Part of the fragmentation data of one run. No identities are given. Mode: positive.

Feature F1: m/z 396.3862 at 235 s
57.0752 : 7, 59.0629 : 52, 60.0660 : 9, 71.0871 : 6, 101.0604 : 8, 113.1310 : 6, 119.0739 : 11, 149.0237 : 100, 249.0679 : 5, 249.0824 : 6, 261.1468 : 13, 267.0900 : 6, 315.9905 : 4, 319.2969 : 3, 336.3272 : 12, 337.3365 : 3, 358.3107 : 8, 361.1964 : 5, 379.2096 : 57, 379.2974 : 13, 379.3147 : 11, 396.3857 : 15

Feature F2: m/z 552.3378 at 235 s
123.1198 : 4, 217.0185 : 100, 221.0888 : 4, 355.0882 : 4, 358.3026 : 18, 384.3241 : 63, 384.8298 : 5, 431.9567 : 14, 489.9149 : 2, 492.2574 : 2, 552.3361 : 50

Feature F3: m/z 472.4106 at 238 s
59.0627 : 44, 164.9267 : 2, 195.0372 : 5, 329.9530 : 4, 367.9712 : 9, 410.0034 : 3, 411.9461 : 3, 411.9652 : 8, 413.2648 : 3, 414.2581 : 3, 455.3406 : 5, 472.4068 : 100

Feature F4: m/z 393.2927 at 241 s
59.0600 : 2, 82.0732 : 2, 123.1155 : 8, 128.9546 : 4, 149.0206 : 9, 150.0265 : 5, 151.0286 : 5, 218.1253 : 2, 271.9345 : 5, 272.9402 : 3, 292.1991 : 5, 292.2218 : 2, 293.1816 : 7, 302.1837 : 10, 376.2591 : 93, 393.2984 : 100

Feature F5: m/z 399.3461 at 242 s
57.0701 : 8, 59.0624 : 39, 101.0970 : 2, 123.1187 : 3, 143.0166 : 4, 199.0754 : 41, 217.0199 : 3, 256.9650 : 32, 299.1549 : 51, 338.9678 : 39, 356.9751 : 17, 362.7943 : 13, 381.3096 : 21, 399.3455 : 100

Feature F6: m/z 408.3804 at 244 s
57.0746 : 2, 71.0875 : 3, 113.1336 : 2, 121.0280 : 3, 149.0233 : 100, 167.0352 : 13, 261.1471 : 3, 279.1591 : 8, 391.2839 : 31, 391.3565 : 12, 408.3861 : 12

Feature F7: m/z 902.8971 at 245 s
649.2108 : 4, 689.2422 : 5, 767.2886 : 13, 768.2921 : 3, 807.3208 : 10, 808.3210 : 2, 885.3642 : 100, 886.3684 : 41, 902.8980 : 2

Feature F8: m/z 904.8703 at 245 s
691.2475 : 2, 768.2899 : 3, 769.2953 : 7, 809.3254 : 6, 885.3653 : 18, 886.3687 : 6, 887.3721 : 100, 888.3747 : 6, 889.3770 : 2, 904.8710 : 4

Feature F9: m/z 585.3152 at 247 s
116.9683 : 10, 152.9891 : 2, 195.0366 : 100, 585.3150 : 15

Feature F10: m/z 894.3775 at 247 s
503.4479 : 3, 649.2138 : 4, 689.2439 : 6, 690.2448 : 5, 767.2881 : 10, 768.2859 : 8, 807.3105 : 6, 808.3229 : 2, 876.5563 : 2, 885.3644 : 100, 885.4763 : 2, 886.3649 : 87, 894.3743 : 3

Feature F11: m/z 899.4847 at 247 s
767.2662 : 4, 885.3818 : 44, 890.3588 : 4, 890.3987 : 27, 891.3652 : 100, 891.4026 : 78

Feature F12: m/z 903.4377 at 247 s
649.2108 : 2, 650.2151 : 3, 689.2417 : 2, 690.2451 : 4, 767.2881 : 5, 768.2907 : 11, 807.3206 : 3, 808.3231 : 9, 883.5220 : 2, 885.3655 : 31, 886.3671 : 100, 887.3707 : 12, 888.3192 : 2

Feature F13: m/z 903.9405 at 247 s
650.2134 : 2, 690.2463 : 3, 767.2841 : 3, 768.2910 : 8, 808.3217 : 7, 885.3666 : 13, 886.3679 : 100, 887.3720 : 26, 888.3745 : 7

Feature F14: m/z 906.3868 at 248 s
690.2435 : 2, 768.2884 : 3, 769.2911 : 2, 770.3029 : 3, 771.2991 : 4, 808.3340 : 2, 811.3273 : 2, 885.3709 : 16, 886.3696 : 34, 887.3727 : 25, 888.3738 : 19, 889.3780 : 100, 906.3862 : 23

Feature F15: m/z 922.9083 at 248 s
689.2434 : 4, 767.2721 : 6, 807.3204 : 6, 885.3723 : 100, 889.3778 : 5, 902.3909 : 18, 905.5412 : 2

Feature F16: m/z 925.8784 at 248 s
59.0631 : 4, 740.5157 : 5, 760.7341 : 5, 885.3503 : 3, 904.8724 : 4, 905.3369 : 12, 907.3463 : 100, 907.3932 : 10, 908.3470 : 72, 908.4208 : 7, 925.8909 : 22

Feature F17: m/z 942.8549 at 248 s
59.0642 : 3, 552.4139 : 32, 767.2799 : 5, 885.3619 : 40, 904.3406 : 100, 904.8533 : 5, 907.3539 : 8, 939.8918 : 2, 942.8604 : 45

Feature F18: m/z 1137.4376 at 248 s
59.0630 : 2, 195.0365 : 9, 253.0891 : 29, 943.4192 : 100, 1079.4027 : 4, 1137.4478 : 28

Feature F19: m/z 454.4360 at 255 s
59.0635 : 44, 71.0896 : 3, 141.0918 : 11, 149.0249 : 26, 159.1015 : 4, 237.0155 : 3, 260.0667 : 6, 273.9449 : 2, 301.1418 : 3, 335.0614 : 2, 336.3188 : 2, 413.2645 : 100, 413.3047 : 7, 419.2384 : 8, 419.3807 : 12, 437.2395 : 3, 437.3402 : 6, 437.3800 : 14, 454.4324 : 66

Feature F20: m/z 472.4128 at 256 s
59.0631 : 63, 238.9969 : 4, 249.8728 : 8, 351.2510 : 4, 351.2591 : 8, 352.2563 : 52, 353.2462 : 7, 367.9347 : 3, 369.2726 : 6, 370.2680 : 24, 381.2351 : 5, 391.9740 : 5, 411.2704 : 2, 412.0779 : 5, 412.0980 : 2, 412.2859 : 7, 413.2726 : 11, 430.3027 : 4, 437.3641 : 5, 437.3900 : 4, 455.4024 : 4, 472.4071 : 100

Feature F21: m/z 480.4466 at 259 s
59.0630 : 42, 127.0751 : 18, 195.0357 : 16, 207.0326 : 18, 209.0151 : 14, 223.0628 : 53, 225.0508 : 37, 266.9967 : 13, 281.0501 : 42, 283.0428 : 14, 297.0828 : 35, 299.0595 : 12, 355.0716 : 25, 357.9855 : 13, 371.1005 : 18, 373.1076 : 21, 427.3630 : 11, 445.3658 : 23, 463.1234 : 19, 463.1530 : 12, 463.3815 : 48, 480.4473 : 100

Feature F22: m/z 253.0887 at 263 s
59.0632 : 45, 88.9381 : 4, 114.9517 : 3, 116.9686 : 80, 134.9785 : 7, 152.9921 : 3, 195.0363 : 100, 253.0894 : 13

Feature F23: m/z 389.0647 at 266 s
116.9681 : 32, 134.9783 : 5, 152.9884 : 2, 195.0357 : 100, 371.0544 : 22, 389.0637 : 8

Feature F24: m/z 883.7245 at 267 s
117.0901 : 5, 175.1316 : 8, 233.1739 : 6, 291.2158 : 7, 349.2643 : 5, 503.4520 : 3, 503.4722 : 2, 505.4647 : 4, 599.4373 : 100, 698.5149 : 6, 866.6899 : 34, 883.7189 : 82

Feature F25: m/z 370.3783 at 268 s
59.0628 : 100, 178.9606 : 2, 249.8888 : 2, 251.2415 : 5, 293.1369 : 2, 293.2440 : 7, 311.0043 : 2, 312.3282 : 14, 317.2426 : 2, 353.1895 : 3, 353.2770 : 3, 353.3065 : 7, 353.3381 : 15, 370.3754 : 24

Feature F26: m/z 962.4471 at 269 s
493.2243 : 6, 785.2668 : 4, 785.2966 : 25, 900.4611 : 3, 900.4875 : 4, 903.3726 : 99, 945.4222 : 100, 945.4751 : 8, 962.4329 : 14

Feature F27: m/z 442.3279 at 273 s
104.9926 : 16, 327.2801 : 3, 360.3233 : 100

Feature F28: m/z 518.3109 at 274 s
123.1172 : 13, 180.9782 : 15, 360.3242 : 83, 374.3170 : 2, 377.3211 : 5, 436.3250 : 2, 444.3741 : 12, 445.3658 : 2, 445.3851 : 9, 476.3220 : 2, 518.3143 : 100

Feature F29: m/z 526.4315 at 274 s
89.0601 : 3, 128.9496 : 8, 133.0840 : 1, 133.0945 : 6, 229.1458 : 5, 327.1964 : 57, 357.3457 : 2, 422.2429 : 7, 526.4303 : 100

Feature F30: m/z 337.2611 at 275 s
59.0622 : 25, 95.0840 : 3, 143.1139 : 6, 183.0334 : 4, 192.9330 : 2, 195.0373 : 19, 201.0512 : 31, 216.9533 : 30, 217.0163 : 11, 217.0273 : 2, 234.9569 : 7, 234.9710 : 5, 256.9579 : 5, 279.0929 : 100, 295.0365 : 17, 320.0465 : 3, 321.3070 : 12

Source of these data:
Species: Mus musculus
Run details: genotype: db/db diabetic; method: positive ion mode; material: Retina; health: diabetic
Title: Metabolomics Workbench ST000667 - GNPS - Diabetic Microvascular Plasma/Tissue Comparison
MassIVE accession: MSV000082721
